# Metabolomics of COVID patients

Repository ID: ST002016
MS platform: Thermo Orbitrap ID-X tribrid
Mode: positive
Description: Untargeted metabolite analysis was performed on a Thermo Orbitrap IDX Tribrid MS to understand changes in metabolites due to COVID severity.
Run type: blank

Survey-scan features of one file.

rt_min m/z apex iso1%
5.82 166.985 1.5e6 -
5.83 74.097 3.3e5 -
5.83 122.975 3.3e5 -
5.85 159.013 1.1e6 -
5.85 89.961 6.6e5 -
5.85 108.959 5.8e5 -
5.85 88.969 1.3e6 -
5.85 88.076 3.9e5 -
5.85 79.021 3.8e5 -
5.85 122.975 3.5e5 -
5.85 163.980 2.1e5 -
5.86 152.969 1.0e6 -
5.87 104.964 3.5e6 -
5.87 141.003 2.9e5 -
5.87 148.976 1.6e5 -
5.87 102.948 5.6e5 -
5.88 104.948 1.1e6 -
5.88 70.981 5.2e5 -
5.89 117.971 9.9e5 -
5.89 163.973 1.4e5 -
5.89 104.964 3.5e6 -
5.89 106.964 1.6e6 -
5.89 141.003 3.5e5 -
5.90 131.962 9.7e5 -
5.90 103.956 6.6e5 -
5.91 120.056 5.4e5 8
5.91 148.976 1.6e5 -
5.91 159.013 1.1e6 -
5.91 89.961 7.6e5 -
5.91 108.959 6.0e5 -
5.91 205.086 2.1e5 -
5.92 141.003 3.4e5 -
5.93 104.964 3.2e6 -
5.93 122.975 3.2e5 -
5.93 134.997 4.3e5 -
5.93 79.021 3.1e5 -
5.93 148.976 1.6e5 -
5.94 106.964 1.6e6 -
5.94 88.969 1.3e6 -
5.94 104.948 1.1e6 -
